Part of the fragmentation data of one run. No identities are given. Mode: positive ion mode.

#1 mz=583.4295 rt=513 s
93.0430 (342) 105.0438 (523) 107.0597 (523) 109.0748 (385) 119.0605 (401) 121.0770 (597) 133.0782 (613) 135.0939 (794) 143.0625 (300) 145.0791 (683) 147.0944 (634) 157.0800 (471) 159.0963 (590) 161.1112 (728) 171.0964 (553) 173.1120 (575) 175.1291 (396) 185.1147 (432) 197.1154 (324) 199.1322 (429) 209.1156 (327) 213.1476 (346) 215.1652 (380) 241.1794 (333) 267.1993 (299) 307.2172 (390) 333.2369 (520) 583.4268 (1000)

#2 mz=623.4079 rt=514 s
125.9678 (34) 274.9171 (30) 289.9317 (38) 309.2082 (1000) 310.2126 (250) 311.2156 (39) 311.9364 (33) 331.9420 (78) 333.9398 (35) 337.1684 (204) 338.1729 (70) 351.9529 (74) 355.1794 (39) 373.9568 (46) 393.9638 (183) 395.9598 (41) 413.9716 (106) 415.9672 (109) 455.9817 (138) 457.9769 (53) 475.9898 (177) 477.9863 (262) 540.0040 (712) 541.0074 (74) 558.0161 (255) 623.4086 (160)

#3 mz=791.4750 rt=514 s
86.0691 (19) 104.0809 (127) 132.0802 (54) 147.0932 (23) 159.0958 (18) 184.0548 (1000) 185.0583 (37) 203.1641 (19) 226.9339 (19) 309.2069 (100) 310.2116 (40) 313.2616 (20) 338.3332 (22) 469.2893 (21) 515.2560 (84) 516.2648 (29) 517.2781 (98) 518.2853 (34) 623.4001 (34) 624.4091 (30) 731.5035 (25) 772.5845 (19) 773.5522 (19) 787.5641 (21) 788.5718 (103) 789.5671 (93) 789.6395 (46) 791.4717 (489)

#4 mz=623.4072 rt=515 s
309.2082 (1000) 310.2120 (231) 311.2148 (24) 331.9440 (13) 337.1683 (164) 338.1725 (35) 355.1791 (14) 393.9631 (19) 413.9698 (12) 415.9677 (13) 455.9839 (20) 475.9907 (23) 477.9854 (45) 540.0045 (108) 541.0064 (11) 558.0159 (33) 623.4095 (58)

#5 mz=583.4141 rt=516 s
95.0589 (436) 107.0596 (700) 109.0754 (433) 119.0617 (483) 121.0769 (568) 133.0778 (653) 135.0941 (898) 145.0786 (545) 147.0952 (710) 157.0806 (516) 159.0955 (744) 161.1118 (622) 163.1282 (426) 171.0976 (657) 173.1120 (591) 175.1290 (399) 183.0977 (572) 185.1146 (502) 187.1298 (481) 197.1153 (539) 199.1304 (441) 227.1637 (450) 267.1972 (593) 269.2136 (1000) 321.2098 (581) 537.4081 (652) 565.4043 (528) 583.4130 (824)

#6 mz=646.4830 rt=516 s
107.0593 (177) 121.0768 (157) 133.0777 (197) 135.0926 (166) 147.0959 (175) 159.0951 (297) 262.2406 (268) 264.2558 (511) 269.2147 (206) 280.2504 (293) 327.2205 (178) 328.2540 (330) 329.2571 (383) 341.2002 (468) 343.2141 (322) 359.2110 (165) 500.4809 (432) 501.4822 (216) 502.4937 (696) 503.5010 (216) 518.4883 (474) 519.4951 (201) 520.5063 (646) 521.5090 (330) 522.5209 (531) 523.5241 (157) 643.4380 (1000) 644.4369 (705)

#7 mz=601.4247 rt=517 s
93.0430 (633) 105.0438 (470) 107.0589 (825) 109.0756 (637) 119.0607 (624) 121.0765 (710) 131.0621 (474) 133.0764 (490) 135.0932 (760) 145.0795 (695) 147.0946 (1000) 157.0803 (370) 159.0963 (788) 161.1127 (379) 171.0963 (372) 173.1116 (833) 175.1291 (613) 185.1150 (408) 187.1291 (415) 197.1153 (473) 201.1461 (412) 215.1628 (368) 223.1331 (389) 555.4190 (625) 583.4148 (641) 598.5052 (692) 599.4261 (417) 601.4224 (650)

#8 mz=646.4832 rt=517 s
159.0957 (91) 262.2408 (235) 264.2558 (327) 265.2553 (80) 280.2491 (247) 325.2033 (105) 327.2183 (98) 328.2522 (135) 329.2576 (186) 341.1991 (281) 342.2039 (90) 343.2166 (148) 357.1957 (171) 359.2104 (136) 500.4799 (368) 501.4802 (146) 502.4934 (391) 503.4970 (143) 518.4922 (307) 519.4950 (146) 520.5064 (409) 521.5115 (177) 522.5204 (286) 523.5270 (160) 643.4343 (1000) 643.5507 (189) 644.4389 (521) 644.5493 (101)

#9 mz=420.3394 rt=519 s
95.0611 (5) 109.0736 (10) 142.0992 (11) 149.1121 (5) 161.0744 (6) 164.0834 (11) 168.1147 (9) 293.2851 (20) 294.2895 (8) 349.3482 (20) 350.3553 (6) 363.3663 (44) 364.3709 (8) 420.3391 (1000)

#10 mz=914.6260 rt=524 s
104.0808 (140) 179.1615 (227) 257.2123 (958) 258.2167 (251) 274.2416 (372) 275.2260 (368) 276.2283 (103) 280.2514 (899) 281.2544 (168) 292.2527 (165) 376.3136 (420) 377.3179 (146) 394.3251 (552) 395.3318 (176) 510.3899 (159) 536.4793 (297) 537.4860 (113) 554.4918 (1000) 555.4944 (474) 556.5054 (234) 572.5025 (922) 573.5060 (479) 734.5577 (347) 735.5622 (156) 896.6115 (318) 897.6166 (171) 910.5625 (122) 911.5670 (190)

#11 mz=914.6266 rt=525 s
104.0808 (239) 179.1610 (124) 184.0547 (98) 257.2134 (1000) 258.2157 (184) 274.2409 (426) 275.2268 (328) 276.2289 (102) 280.2515 (729) 292.2526 (119) 376.3140 (390) 377.3169 (147) 394.3237 (588) 395.3298 (145) 510.3881 (182) 536.4830 (285) 537.4816 (111) 554.4921 (794) 555.4935 (369) 556.5039 (202) 572.5016 (855) 573.5063 (349) 734.5572 (255) 735.5621 (177) 896.6179 (252) 897.6208 (164) 910.5594 (182) 911.5687 (211)

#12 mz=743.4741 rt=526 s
121.0779 (18) 124.9738 (13) 133.0802 (14) 135.0946 (21) 147.0959 (16) 184.0549 (1000) 185.0582 (51) 309.2299 (34) 313.2632 (22) 336.3152 (23) 355.1794 (19) 355.2147 (37) 428.3674 (37) 429.3694 (13) 489.2414 (18) 490.2477 (13) 491.2574 (125) 492.2637 (47) 493.2732 (118) 494.2764 (19) 495.2932 (36) 496.2890 (13) 561.4489 (21) 740.4911 (23) 740.5751 (20) 741.4733 (20) 741.5458 (16) 743.4738 (973)

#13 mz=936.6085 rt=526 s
133.0785 (21) 161.1104 (18) 184.0542 (23) 185.1136 (17) 313.2071 (19) 341.2018 (25) 343.2186 (17) 518.4904 (60) 519.4963 (29) 520.5059 (17) 566.5375 (24) 579.4061 (16) 598.4162 (18) 614.4510 (17) 623.4106 (23) 625.4303 (18) 767.4656 (18) 793.4996 (30) 794.4965 (18) 879.5933 (54) 880.5970 (20) 933.5968 (26) 933.6960 (19) 934.5953 (23) 934.6376 (25) 934.6993 (29) 934.8295 (18) 936.6070 (1000)

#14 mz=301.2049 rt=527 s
81.0406 (426) 91.0255 (365) 93.0425 (566) 95.0208 (295) 95.0572 (303) 105.0438 (654) 107.0597 (541) 109.0387 (442) 119.0611 (661) 121.0773 (584) 131.0620 (836) 133.0777 (500) 135.0938 (306) 143.0634 (520) 145.0796 (1000) 147.0946 (562) 149.0745 (437) 157.0795 (549) 159.0961 (841) 161.0761 (469) 163.0908 (811) 171.0977 (489) 173.0758 (444) 173.1134 (327) 175.0922 (727) 183.0974 (496) 185.1145 (468) 199.1286 (353)

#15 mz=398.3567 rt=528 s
72.0116 (48) 93.0435 (35) 111.0185 (34) 114.0664 (34) 128.0834 (1000) 129.0855 (63) 135.0902 (36) 156.0805 (493) 157.0806 (58) 159.0972 (36) 163.0933 (55) 183.1006 (42) 259.1294 (34) 339.1858 (44) 341.1995 (69) 355.1796 (45) 368.3436 (61) 379.3407 (55)

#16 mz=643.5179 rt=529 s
95.0591 (90) 262.2402 (805) 263.2428 (149) 264.2561 (167) 280.2527 (357) 299.1888 (121) 325.2069 (149) 327.2184 (143) 328.2529 (134) 339.1826 (195) 341.2003 (926) 342.2027 (249) 343.2133 (128) 355.1804 (181) 356.1835 (100) 357.1965 (114) 359.2116 (119) 500.4786 (998) 501.4835 (271) 502.4954 (326) 518.4910 (1000) 519.4929 (343) 520.5022 (357) 521.5058 (79) 522.5251 (98) 640.4417 (286) 640.5109 (184) 641.4199 (449)

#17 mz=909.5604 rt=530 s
313.2669 (9) 314.2681 (6) 341.1999 (8) 347.0869 (7) 597.4500 (8) 653.3162 (27) 654.3167 (8) 659.3626 (61) 660.3658 (22) 747.5059 (9) 907.5922 (6) 909.5598 (1000)

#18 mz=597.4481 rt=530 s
84.9997 (50) 107.0600 (93) 121.0770 (74) 133.0776 (53) 135.0570 (56) 135.0939 (51) 145.0798 (70) 147.0945 (51) 149.1115 (55) 159.0950 (67) 161.1140 (58) 165.1067 (52) 173.1151 (47) 199.1313 (62) 283.1857 (67) 311.1909 (75) 323.1879 (96) 341.1991 (1000) 342.2024 (221) 343.2143 (183) 344.2204 (49) 491.3116 (77) 492.3128 (279) 493.3161 (84) 562.4601 (48) 594.4245 (87) 595.4216 (246) 597.4458 (701)

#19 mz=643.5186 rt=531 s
133.0780 (54) 262.2401 (563) 263.2440 (130) 264.2556 (129) 280.2513 (258) 325.2042 (89) 327.2190 (115) 328.2572 (52) 334.3011 (57) 339.1829 (122) 341.1998 (571) 342.2052 (127) 343.2148 (103) 355.1800 (111) 356.1877 (54) 357.1959 (75) 359.2130 (134) 500.4793 (977) 501.4834 (373) 502.4936 (229) 518.4902 (1000) 519.4961 (354) 520.5044 (225) 522.5192 (96) 640.4376 (59) 640.5129 (123) 641.4191 (375) 643.5276 (170)

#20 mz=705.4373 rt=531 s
145.0793 (30) 311.2481 (27) 313.2645 (33) 325.2037 (350) 326.2065 (41) 339.1850 (31) 341.1979 (29) 355.1775 (26) 357.1954 (36) 361.1945 (31) 371.1729 (29) 371.2469 (50) 372.2132 (29) 387.2076 (1000) 388.2077 (176) 389.2164 (56) 400.3354 (41) 401.2243 (185) 401.3357 (30) 402.2270 (74) 403.2044 (32) 403.2373 (54) 406.2636 (72) 675.4224 (36) 687.4271 (28) 702.4737 (51) 702.5558 (42) 703.4551 (103)

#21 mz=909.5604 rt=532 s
104.0808 (12) 184.0571 (7) 313.2654 (11) 341.1958 (8) 343.1829 (5) 347.0858 (7) 390.0205 (5) 597.4519 (8) 653.3164 (34) 654.3192 (12) 659.3607 (82) 660.3651 (31) 661.3653 (6) 747.5042 (11) 851.5605 (17) 852.5568 (10) 892.6321 (14) 893.6506 (7) 906.8025 (8) 907.5866 (9) 907.7939 (6) 909.5603 (1000)

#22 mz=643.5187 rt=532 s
95.0595 (39) 133.0790 (39) 245.2123 (36) 256.2509 (45) 262.2402 (656) 263.2434 (160) 264.2555 (84) 280.2514 (265) 281.2559 (48) 327.2175 (36) 339.1844 (70) 341.1985 (215) 342.2029 (53) 343.2153 (43) 355.1796 (68) 357.1958 (53) 359.2115 (47) 500.4803 (944) 501.4831 (363) 502.4911 (158) 518.4914 (1000) 519.4939 (375) 520.5048 (199) 521.5060 (39) 625.5079 (43) 640.5129 (73) 641.4185 (284) 643.5272 (91)

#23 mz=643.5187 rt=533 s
81.0411 (22) 95.0572 (35) 109.0760 (24) 119.0605 (26) 126.0072 (29) 133.0781 (28) 245.2133 (35) 256.2507 (35) 262.2399 (643) 263.2440 (120) 264.2541 (41) 280.2513 (248) 281.2559 (45) 325.2038 (24) 334.3034 (42) 339.1875 (23) 341.1982 (73) 355.1783 (30) 359.2112 (26) 500.4799 (896) 501.4838 (406) 502.4903 (88) 518.4907 (1000) 519.4937 (391) 520.5000 (111) 625.5076 (44) 640.5136 (26) 641.4207 (82)

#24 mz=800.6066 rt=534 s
104.0805 (144) 121.0751 (19) 132.0797 (71) 133.0776 (29) 145.0789 (16) 161.1109 (16) 175.1267 (13) 178.0896 (14) 184.0547 (782) 185.0591 (92) 185.1109 (14) 201.1467 (14) 267.1949 (19) 285.2105 (26) 333.2326 (87) 334.2338 (39) 335.2412 (16) 361.2644 (20) 541.3337 (25) 544.3612 (14) 635.4728 (13) 796.6262 (15) 797.5255 (28) 797.5770 (28) 797.6266 (42) 798.5438 (31) 798.6308 (34) 800.6069 (1000)

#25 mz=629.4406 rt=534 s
107.0592 (55) 119.0607 (53) 121.0772 (68) 157.0817 (65) 262.2417 (89) 315.1466 (148) 323.1498 (69) 324.1969 (55) 325.2046 (118) 327.2234 (106) 341.1997 (151) 343.2148 (64) 370.2643 (51) 371.1767 (137) 375.2243 (51) 506.4917 (76) 513.3514 (56) 569.4143 (255) 570.4250 (61) 581.3851 (55) 595.4299 (95) 609.4226 (61) 611.4308 (79) 626.4254 (242) 626.5137 (408) 627.4344 (1000) 627.5191 (154) 629.4493 (970)

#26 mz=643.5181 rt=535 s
81.0405 (19) 83.0565 (15) 95.0578 (34) 97.0738 (18) 105.0436 (15) 109.0754 (25) 119.0608 (33) 121.0775 (15) 126.0077 (27) 133.0783 (26) 245.2130 (36) 256.2502 (39) 262.2400 (713) 263.2433 (152) 264.2513 (17) 280.2520 (257) 281.2554 (51) 334.3007 (47) 341.1996 (27) 500.4801 (982) 501.4830 (369) 502.4873 (71) 518.4908 (1000) 519.4941 (379) 520.4987 (85) 625.5071 (48) 626.5110 (21) 641.4247 (17)

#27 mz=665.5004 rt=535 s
129.9791 (193) 145.0788 (32) 147.9921 (978) 159.0965 (28) 173.1144 (30) 248.1855 (43) 300.2814 (47) 301.2050 (34) 327.2214 (95) 328.2257 (29) 329.1035 (144) 357.0996 (148) 358.1006 (32) 359.2109 (83) 389.1278 (114) 500.4856 (38) 518.4850 (30) 538.5189 (120) 539.5214 (37) 540.4735 (953) 541.4763 (362) 542.4811 (77) 558.4853 (955) 559.4871 (350) 560.4919 (58) 662.4473 (44) 663.4556 (89) 665.5000 (1000)

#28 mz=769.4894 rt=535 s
146.9585 (12) 161.1107 (16) 184.0545 (606) 185.0573 (27) 213.9189 (19) 229.9127 (13) 309.2283 (19) 317.2000 (20) 321.3057 (19) 361.2701 (11) 493.2744 (135) 494.2799 (34) 507.1613 (13) 508.1670 (17) 517.2744 (135) 518.2792 (43) 519.2812 (17) 625.5207 (46) 626.5303 (25) 687.4847 (14) 709.5193 (21) 730.4038 (14) 766.5009 (13) 766.5857 (13) 766.6252 (14) 767.5267 (18) 767.5778 (23) 769.4898 (1000)

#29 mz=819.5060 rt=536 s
104.0807 (259) 128.1189 (28) 131.0616 (35) 132.0778 (144) 145.0742 (29) 146.9563 (33) 147.0944 (29) 178.0886 (56) 184.0548 (554) 185.0564 (31) 503.3404 (34) 517.2755 (199) 518.2764 (78) 524.1937 (33) 543.2876 (105) 635.5365 (49) 639.5891 (33) 687.4802 (148) 688.4788 (53) 759.5322 (50) 760.5405 (70) 763.5004 (44) 798.5891 (322) 799.5955 (234) 800.5947 (70) 816.6019 (1000) 817.6053 (804) 819.5043 (971)

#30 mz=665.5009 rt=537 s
107.0596 (28) 123.0914 (22) 129.9794 (198) 147.9917 (913) 148.9934 (34) 166.0038 (31) 262.2401 (22) 300.2778 (31) 311.0903 (22) 327.2194 (57) 329.1053 (108) 357.0991 (87) 359.2096 (39) 360.2152 (21) 389.1246 (88) 500.4859 (28) 518.4927 (28) 538.5197 (89) 539.5204 (35) 540.4737 (911) 541.4755 (355) 542.4801 (70) 558.4853 (1000) 559.4877 (348) 560.4910 (69) 662.4528 (39) 663.4602 (64) 665.5005 (995)

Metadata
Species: Sarcophyton glaucum
Acquired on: maXis
Material: soft coral crude extract
Setting: Short Drop-Off, outer slope
Latitude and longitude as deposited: 7.26 N, 134.52 E
Strain: S. glaucum clade D
Extract: dichloromethane-methanol (1:1)
Method: C18 reverse phase, ESI positive, maXis
Title: Sarcophyton coral samples from Palau
MassIVE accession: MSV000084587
